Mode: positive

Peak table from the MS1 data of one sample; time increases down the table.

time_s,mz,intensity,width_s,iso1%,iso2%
358,597.213,2.2e1,7,-,-
358,824.253,2.1e1,9,-,-
358,351.656,1.7e1,8,-,-
358,833.243,1.5e1,6,-,-
358,149.945,1.2e1,14,-,-
359,826.745,3.4e1,4,116,-
359,783.344,3.0e1,8,-,-
359,161.032,2.6e1,6,-,-
359,786.318,2.4e1,9,-,-
359,542.280,2.3e1,8,-,-
359,403.629,1.9e1,5,-,-
359,743.840,1.3e1,5,-,-
362,126.977,1.2e1,10,-,-
363,181.937,1.8e1,19,-,-
364,391.312,1.2e1,4,-,-
365,267.915,1.4e1,5,-,-
365,147.940,9.0e0,7,-,-
366,610.216,1.7e1,4,-,-
366,116.976,1.5e1,7,-,-
366,369.163,9.1e0,6,-,-
369,143.004,1.7e1,10,-,-
369,545.287,1.2e1,4,-,-
370,153.966,1.5e1,9,-,-
370,158.015,1.0e1,8,-,-
370,146.068,6.1e0,10,-,-
370,135.938,5.1e0,10,-,-
371,112.021,2.2e1,11,-,-
371,135.982,1.8e1,11,-,-
371,250.873,8.1e0,7,-,-
371,155.977,7.1e0,6,-,-
371,256.863,4.1e0,5,-,-
372,737.342,3.0e1,7,-,-
372,112.963,1.6e1,13,-,-
372,103.969,1.0e1,10,-,-
372,732.310,8.1e0,8,-,-
372,171.155,8.1e0,9,-,-
373,108.969,2.1e1,22,-,-
373,153.139,1.1e1,8,-,-
375,182.974,2.1e1,15,-,-
375,404.769,7.1e0,9,-,-
375,122.067,3.0e0,9,-,-
379,135.981,1.6e1,6,-,-
379,153.968,1.3e1,4,-,-
379,118.965,8.1e0,10,-,-
380,125.972,2.9e1,78,-,-
380,737.359,2.0e1,11,-,-
380,100.408,4.6e0,11,-,-
381,143.001,2.0e1,10,-,-
381,734.321,1.2e1,8,-,-
382,721.345,2.8e1,7,-,-
382,291.916,8.1e0,5,-,-
382,106.524,3.0e0,10,-,-
383,211.445,1.0e1,20,-,-
384,267.913,1.4e1,10,-,-
385,297.096,2.0e1,6,-,-
386,177.066,3.0e1,6,-,-
386,179.006,1.4e1,11,-,-
386,153.135,1.0e1,19,-,-
386,183.937,5.9e0,7,-,-
387,498.289,2.0e1,7,-,-
387,114.979,1.8e1,10,-,-
388,189.933,1.2e1,14,-,-
388,144.972,8.1e0,16,-,-
388,128.040,7.1e0,7,-,-
389,736.351,1.8e1,10,-,-
389,147.955,1.6e1,10,-,-
390,128.961,2.3e1,35,-,-
390,119.964,2.2e1,41,-,-
390,185.995,1.2e1,6,-,-
390,436.783,4.1e0,8,-,-
391,118.967,1.3e1,29,-,-
392,184.935,1.7e1,9,-,-
392,146.962,9.1e0,11,-,-
393,182.972,2.2e1,13,-,-
393,179.000,1.6e1,22,-,-
393,126.970,1.4e1,12,-,-
393,142.974,1.2e1,14,-,-
393,121.965,5.2e0,5,-,-
394,130.978,1.4e1,7,-,-
395,187.937,2.8e1,30,-,-
395,281.068,1.4e1,4,-,-
395,108.522,1.1e1,42,-,-
395,200.175,7.1e0,8,-,-
395,109.104,3.0e0,10,-,-
396,154.976,3.1e1,34,-,-
396,102.515,1.6e1,12,-,-
396,483.252,5.1e0,9,-,-
397,298.876,9.1e0,6,-,-
397,100.225,6.7e0,5,-,-
398,187.933,2.3e1,10,-,-
398,159.974,1.3e1,12,-,-
399,176.982,7.0e0,9,-,-
400,130.974,2.3e1,12,-,-
401,100.094,7.0e0,7,-,-
402,135.980,3.0e1,38,-,-
402,153.970,1.5e1,45,-,-
403,179.004,1.8e1,12,-,-
403,243.903,1.5e1,21,-,-
403,308.115,6.3e0,13,-,-
404,114.975,2.6e1,11,-,-
404,149.999,7.1e0,12,-,-
404,111.975,5.1e0,7,-,-
405,142.999,2.0e1,13,-,-
405,181.939,1.2e1,12,-,-
405,110.980,1.1e1,9,-,-
405,219.187,1.0e1,10,-,-
405,223.078,6.1e0,10,-,-
406,112.963,1.9e1,42,-,-
407,178.998,1.7e1,7,-,-
407,300.889,1.2e1,14,-,-
407,100.436,6.1e0,6,-,-
408,112.024,3.0e1,6,-,-
410,187.939,2.3e1,9,-,-
410,184.939,1.6e1,16,-,-
410,223.082,9.1e0,9,-,-
410,262.908,4.1e0,10,-,-
411,112.967,2.1e1,13,-,-
411,391.301,1.2e1,11,-,-
412,498.284,2.9e1,7,-,-
412,189.939,1.3e1,17,-,-
412,106.917,4.1e0,9,-,-
412,285.928,3.0e0,6,-,-
413,102.511,1.4e1,9,-,-
414,130.973,2.3e1,14,-,-
414,295.896,6.1e0,7,-,-
415,100.966,2.6e1,11,-,-
415,185.935,1.9e1,32,-,-
415,124.967,1.4e1,48,-,-
415,183.936,9.1e0,7,-,-
415,587.700,3.0e0,7,-,-
416,187.936,2.8e1,13,-,-
416,144.968,1.0e1,9,-,-
417,182.972,2.1e1,17,-,-
417,204.981,4.1e0,8,-,-
419,139.995,3.0e1,8,-,-
419,149.036,1.1e1,14,-,-
419,118.969,1.0e1,5,-,-
419,736.338,9.1e0,6,-,-
421,182.977,2.4e1,20,-,-
421,224.002,9.1e0,13,-,-
421,211.944,5.1e0,14,-,-
421,102.954,4.1e0,8,-,-
422,119.968,1.6e1,13,-,-
422,153.136,1.0e1,31,-,-
422,110.982,8.1e0,7,-,-
422,165.998,5.1e0,10,-,-
423,159.981,1.1e1,9,-,-
423,103.970,7.1e0,24,-,-
424,108.968,2.3e1,35,-,-
424,243.902,1.6e1,6,-,-
424,252.880,7.1e0,8,-,-
425,116.976,1.3e1,11,-,-
425,183.934,9.1e0,8,-,-
426,219.184,8.1e0,11,-,-
427,110.961,5.5e0,15,-,-
429,186.002,1.3e1,7,-,-
429,313.931,9.1e0,8,-,-
429,111.973,4.3e0,7,-,-
429,100.905,4.1e0,8,-,-
430,179.076,8.1e0,7,-,-
431,102.958,6.1e0,5,-,-
433,187.938,2.8e1,10,-,-
433,121.963,4.1e0,8,-,-
434,185.933,1.7e1,15,-,-
434,118.971,1.2e1,4,-,-
434,144.981,1.2e1,5,-,-
434,108.523,1.0e1,23,-,-
435,293.892,8.1e0,9,-,-
435,133.934,5.1e0,6,-,-
435,276.872,3.0e0,9,-,-
436,130.975,2.1e1,29,-,-
436,102.515,1.3e1,17,-,-
436,171.156,6.1e0,15,-,-
437,273.892,6.1e0,6,-,-
437,207.171,4.1e0,9,-,-
438,179.001,1.9e1,32,-,-
438,297.104,1.7e1,12,-,-
438,153.968,1.5e1,17,-,-
438,188.439,5.1e0,9,-,-
439,179.004,1.5e1,11,-,-
440,100.966,2.0e1,19,-,-
440,119.965,1.9e1,17,-,-
440,181.937,1.8e1,39,-,-
442,154.978,2.4e1,11,-,-
442,109.519,8.1e0,8,-,-
443,154.975,3.4e1,13,-,-
444,182.972,3.1e1,16,-,-
444,306.903,1.1e1,7,-,-
444,114.983,1.0e1,7,-,-
444,391.315,1.0e1,11,-,-
444,100.449,6.1e0,9,-,-
445,189.942,2.0e1,9,-,-
445,158.013,1.5e1,31,-,-
445,219.187,1.1e1,6,-,-
445,190.947,8.2e0,6,-,-
445,103.968,8.1e0,15,-,-
446,184.934,1.5e1,13,-,-
446,161.977,8.1e0,13,-,-
446,257.868,5.1e0,10,-,-
447,396.238,7.1e0,6,-,-
